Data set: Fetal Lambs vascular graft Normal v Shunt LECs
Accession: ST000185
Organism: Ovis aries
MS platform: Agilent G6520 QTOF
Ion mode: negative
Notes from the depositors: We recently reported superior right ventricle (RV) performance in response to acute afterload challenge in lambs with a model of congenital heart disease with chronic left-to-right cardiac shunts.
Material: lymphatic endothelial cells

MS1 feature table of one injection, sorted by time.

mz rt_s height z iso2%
500.957 148 1.0e3 - -
1186.147 148 1.0e3 - -
288.972 148 1.0e3 - -
204.911 148 1.0e3 - -
226.954 148 9.7e2 - -
522.920 148 9.4e2 - -
129.054 148 9.3e2 - -
396.840 148 9.2e2 - -
176.929 149 1.4e3 - -
486.941 149 1.0e3 - -
241.216 149 9.7e2 - -
177.040 149 9.1e2 - -
159.011 149 9.0e2 - -
176.931 150 1.2e3 - -
430.916 150 1.2e3 - -
444.927 150 1.1e3 - -
462.902 150 1.1e3 - -
215.037 150 9.9e2 - -
442.925 150 9.4e2 - -
351.228 150 8.3e2 - -
373.254 151 9.5e2 - -
436.883 152 1.1e3 - -
226.958 152 9.9e2 - -
998.017 152 9.0e2 - -
468.897 153 1.6e3 - -
365.010 153 1.4e3 - -
155.947 153 1.2e3 - -
783.002 153 1.1e3 - -
494.922 153 1.1e3 - -
492.934 153 9.8e2 - -
254.974 153 8.7e2 - -
357.255 153 8.1e2 - -
196.875 154 1.6e3 - -
233.043 154 1.5e3 - -
211.133 154 1.4e3 - -
256.899 154 1.4e3 - -
232.924 154 1.3e3 - -
184.961 154 1.3e3 - -
438.859 154 1.2e3 - -
262.934 154 1.1e3 - -
317.079 154 1.1e3 - -
299.200 154 1.1e3 - -
249.154 154 1.1e3 - -
207.135 154 9.1e2 - -
959.982 154 8.3e2 - -
150.888 155 8.4e2 - -
252.907 156 1.4e3 - -
478.914 156 1.2e3 - -
1042.036 156 1.1e3 - -
183.005 156 1.0e3 - -
223.954 156 9.4e2 - -
115.040 156 8.9e2 - -
222.921 156 8.9e2 - -
414.852 156 7.9e2 - -
546.972 156 7.9e2 - -
430.908 157 1.3e3 - -
343.247 157 1.2e3 - -
158.920 158 1.7e3 - -
691.976 158 1.6e3 - -
492.928 158 1.4e3 - -
336.972 158 1.3e3 - -
363.011 158 1.3e3 - -
290.970 158 1.1e3 - -
438.868 158 1.1e3 - -
269.247 158 1.1e3 - -
755.983 158 1.0e3 - -
174.983 158 9.4e2 - -
421.207 158 8.5e2 - -
518.941 158 8.5e2 - -
352.848 158 8.4e2 - -
173.078 158 8.2e2 - -
468.888 159 1.6e3 - -
432.908 159 1.6e3 - -
445.185 159 1.5e3 - -
418.889 159 1.4e3 - -
412.858 159 1.4e3 - -
288.973 159 1.3e3 - -
1006.021 159 1.3e3 - -
338.970 159 1.2e3 - -
205.903 159 1.2e3 - -
160.916 159 1.2e3 - -
299.252 159 1.1e3 - -
480.910 159 1.1e3 - -
281.048 159 1.1e3 - -
416.886 159 1.1e3 - -
1036.067 159 1.1e3 1 -
1001.920 159 1.0e3 - -
289.971 159 1.0e3 - -
464.895 159 9.7e2 - -
522.931 159 9.2e2 - -
398.843 159 9.1e2 - -
884.000 159 9.1e2 - -
253.216 159 9.0e2 - -
263.930 159 8.4e2 - -
482.928 159 8.1e2 - -
470.888 160 1.6e3 - -
434.896 160 1.5e3 - -
249.149 160 1.4e3 - -
321.212 160 1.4e3 - -
203.905 160 1.3e3 - -
176.983 160 1.3e3 - -
91.035 160 1.2e3 - -
280.051 160 1.1e3 - -
157.085 160 9.9e2 - -
299.257 160 9.8e2 - -
392.846 160 9.5e2 - -
155.069 160 9.4e2 - -
421.885 160 9.3e2 - -
419.890 160 9.1e2 - -
396.845 160 8.9e2 - -
1010.024 160 8.7e2 - -
283.979 160 8.7e2 - -
502.953 160 8.6e2 - -
128.035 160 8.4e2 - -
143.069 160 8.3e2 - -
406.865 161 1.7e3 - -
187.097 161 1.6e3 - -
420.886 161 1.5e3 - -
229.948 161 1.4e3 - -
301.213 161 1.3e3 - -
394.845 161 1.3e3 - -
1058.035 161 1.1e3 - -
999.922 161 9.7e2 - -
125.096 161 8.5e2 - -
265.924 161 8.1e2 - -
1022.059 162 1.0e3 - -
460.910 162 1.0e3 - -
266.153 162 8.7e2 - -
188.939 163 1.6e3 - -
255.093 163 1.5e3 - -
606.003 163 1.4e3 - -
264.160 163 1.4e3 - -
520.933 163 9.4e2 - -
498.887 163 9.1e2 - -
442.929 163 8.2e2 - -
944.938 164 1.6e3 - -
243.968 164 1.4e3 - -
844.946 164 1.2e3 - -
189.004 164 1.1e3 - -
226.953 164 9.2e2 - -
744.953 165 1.3e3 - -
122.967 165 1.2e3 - -
694.962 166 1.2e3 - -
185.154 166 9.9e2 - -
398.961 166 8.1e2 - -
438.856 167 1.3e3 - -
323.010 167 1.2e3 - -
544.962 167 1.2e3 - -
165.002 167 1.0e3 - -
303.990 167 9.7e2 - -
185.151 167 9.6e2 - -
482.942 167 8.8e2 - -
494.948 168 8.6e2 - -
436.868 169 1.2e3 - -
486.946 169 9.4e2 - -
594.961 169 8.9e2 - -
644.955 169 8.7e2 - -
414.825 169 8.5e2 - -
388.822 169 8.4e2 - -
249.155 169 7.9e2 - -
186.970 170 1.0e3 - -
472.879 170 9.4e2 - -
480.963 170 8.6e2 - -
223.022 170 8.0e2 - -
1008.017 172 1.1e3 - -
445.198 172 9.8e2 - -
342.963 172 9.8e2 - -
180.999 172 9.5e2 - -
1042.043 172 8.0e2 - -
188.944 173 9.4e2 - -
277.206 174 1.1e3 - -
1040.029 174 9.4e2 - -
498.877 174 9.2e2 - -
380.968 175 9.5e2 - -
262.935 175 8.2e2 - -
297.246 176 9.0e2 - -
209.004 176 8.0e2 - -
247.054 177 1.4e3 - -
363.000 177 8.7e2 - -
416.809 177 8.6e2 - -
380.975 177 8.4e2 - -
196.879 178 1.1e3 - -
350.844 178 8.2e2 - -
247.050 179 1.4e3 - -
209.068 179 1.2e3 - -
330.979 179 1.1e3 - -
249.151 179 8.4e2 - -
232.923 179 8.1e2 - -
285.101 180 1.3e3 - -
186.965 180 1.1e3 - -
161.001 180 8.2e2 - -
396.219 181 1.0e3 - -
204.910 181 8.7e2 - -
176.987 182 1.1e3 - -
130.992 183 1.2e3 - -
422.841 183 9.7e2 - -
174.956 184 1.1e3 - -
422.854 184 9.0e2 - -
375.128 184 8.7e2 - -
249.975 185 1.0e3 - -
882.989 186 1.3e3 - -
424.840 186 1.1e3 - -
361.013 186 9.5e2 - -
280.986 187 1.4e3 - -
1008.031 187 1.1e3 - -
468.893 188 1.0e3 - -
186.967 190 1.0e3 - -
223.025 190 9.5e2 - -
220.925 190 9.4e2 - -
429.240 190 8.6e2 - -
420.877 190 8.6e2 - -
277.201 191 1.1e3 - -
297.152 191 1.1e3 - -
422.844 191 9.8e2 - -
138.941 191 8.4e2 - -
208.070 192 1.3e3 - -
436.857 193 1.3e3 - -
232.923 193 9.6e2 - -
365.014 193 8.4e2 - -
241.974 193 8.0e2 - -
1006.022 193 7.9e2 1 -
134.875 194 1.1e3 - -
473.269 194 8.6e2 - -
780.027 195 9.2e2 - -
176.931 195 8.7e2 - -
230.986 196 1.7e3 - -
291.197 196 1.4e3 - -
187.010 197 1.4e3 - -
173.958 197 8.9e2 - -
172.830 198 1.2e3 - -
241.217 198 1.1e3 - -
185.155 198 9.4e2 - -
276.947 199 1.6e3 - -
395.246 199 1.4e3 - -
361.009 199 1.1e3 - -
365.021 199 9.3e2 - -
414.831 199 9.0e2 - -
350.843 199 8.8e2 - -
249.151 199 8.6e2 - -
436.862 200 1.4e3 1 -
321.211 202 1.4e3 - -
412.842 202 1.3e3 - -
249.974 202 1.2e3 - -
319.234 202 1.1e3 - -
168.835 202 9.5e2 - -
439.265 202 9.1e2 - -
396.228 202 8.7e2 - -
196.876 203 1.4e3 - -
203.018 203 1.3e3 - -
404.983 203 7.9e2 - -
1008.027 204 1.5e3 - -
130.992 204 1.5e3 - -
381.229 204 1.1e3 - -
278.946 206 1.3e3 - -
121.031 206 1.1e3 - -
319.230 207 1.5e3 - -
337.209 207 1.3e3 - -
295.231 207 1.1e3 - -
422.848 207 1.0e3 - -
172.832 207 8.9e2 - -
381.235 207 8.6e2 - -
209.068 208 1.4e3 - -
272.062 208 8.1e2 - -
706.994 209 1.6e3 - -
180.996 209 1.2e3 - -
424.838 209 1.2e3 - -
323.190 209 1.1e3 - -
262.930 209 8.6e2 - -
278.944 210 1.5e3 - -
349.210 210 1.2e3 - -
908.052 210 1.2e3 - -
406.863 210 1.1e3 - -
277.204 210 1.0e3 - -
156.949 210 8.2e2 - -
484.937 210 8.2e2 - -
258.918 210 8.1e2 - -
249.154 211 8.8e2 - -
276.945 213 1.7e3 - -
251.149 213 1.2e3 - -
202.026 213 1.1e3 - -
1036.070 213 8.6e2 - -
418.890 213 8.3e2 - -
174.955 214 8.0e2 - -
349.205 215 1.4e3 - -
881.024 215 1.4e3 - -
189.002 215 9.0e2 - -
309.177 215 8.9e2 - -
445.193 216 1.2e3 - -
171.101 216 1.0e3 - -
184.960 216 9.8e2 - -
177.044 216 9.2e2 - -
1176.234 216 8.6e2 - -
380.973 216 8.5e2 - -
482.928 216 8.3e2 - -
279.164 217 1.6e3 - -
208.072 217 1.2e3 - -
434.877 217 9.8e2 - -
416.805 217 8.3e2 - -
176.986 217 8.2e2 - -
381.374 218 1.0e3 - -
186.964 218 9.3e2 - -
194.886 219 1.4e3 - -
367.359 219 1.2e3 1 -
249.974 219 1.2e3 - -
283.063 219 1.0e3 - -
222.026 219 9.3e2 - -
424.836 221 1.0e3 - -
202.031 222 1.2e3 - -
855.981 222 1.1e3 - -
365.018 222 1.0e3 - -
184.960 222 9.4e2 - -
209.006 222 8.8e2 - -
134.048 222 8.4e2 - -
180.861 222 8.3e2 - -
402.975 222 8.0e2 - -
780.034 223 8.9e2 - -
353.343 224 9.8e2 - -
266.150 224 9.3e2 - -
143.021 224 8.5e2 - -
424.842 226 1.0e3 - -
187.094 226 8.9e2 - -
135.971 227 1.6e3 - -
436.862 227 1.4e3 - -
218.928 227 1.2e3 - -
249.155 227 7.9e2 - -
498.880 228 8.6e2 - -
280.235 230 1.6e3 - -
422.847 230 1.2e3 - -
161.003 230 9.1e2 - -
605.996 231 1.5e3 - -
202.029 231 1.4e3 - -
280.984 231 1.1e3 - -
262.935 231 7.9e2 - -
440.847 232 1.1e3 - -
361.008 232 9.6e2 - -
434.880 233 9.0e2 - -
484.932 233 8.2e2 - -
184.962 234 1.0e3 - -
466.886 234 8.2e2 - -
121.031 235 1.6e3 - -
285.100 235 1.4e3 - -
293.188 235 9.0e2 - -
223.023 235 7.9e2 - -
276.947 236 1.4e3 - -
188.941 236 1.1e3 - -
470.890 236 8.8e2 - -
325.310 236 8.8e2 - -
445.187 237 9.7e2 1 -
351.238 237 9.3e2 - -
241.973 237 8.1e2 - -
226.954 237 8.0e2 - -
1006.023 238 8.1e2 - -
185.153 239 8.1e2 - -
187.009 240 1.7e3 - -
209.069 241 1.2e3 - -
544.963 241 9.8e2 - -
173.958 241 8.7e2 - -
230.986 242 1.3e3 - -
396.839 242 8.7e2 - -
354.847 242 7.9e2 - -
202.986 243 1.6e3 - -
232.925 243 1.3e3 - -
277.203 243 9.6e2 - -
426.834 243 8.5e2 - -
250.013 243 8.1e2 - -
396.219 244 8.9e2 - -
280.991 245 1.3e3 - -
380.254 245 1.2e3 - -
330.979 245 8.6e2 - -
176.986 245 8.2e2 - -
352.850 245 8.2e2 - -
367.246 246 1.5e3 - -
401.239 246 8.9e2 - -
138.869 246 8.0e2 - -
606.003 247 1.4e3 - -
293.191 247 9.2e2 - -
258.920 247 8.7e2 - -
256.897 248 1.2e3 - -
196.878 248 1.0e3 - -
222.024 248 9.0e2 - -
406.867 249 1.0e3 - -
323.252 249 1.0e3 - -
242.075 250 1.3e3 - -
218.922 250 1.1e3 - -
424.838 250 9.9e2 - -
484.940 250 8.1e2 - -
293.186 251 1.1e3 - -
365.016 251 8.7e2 - -
302.220 251 7.9e2 - -
116.072 252 1.5e3 - -
181.000 252 9.9e2 - -
855.974 252 9.5e2 - -
177.046 252 8.2e2 - -
164.999 254 1.3e3 - -
286.272 254 1.1e3 - -
498.877 254 9.5e2 - -
434.871 254 9.1e2 - -
365.266 255 1.5e3 - -
605.997 255 1.5e3 - -
412.843 255 1.2e3 - -
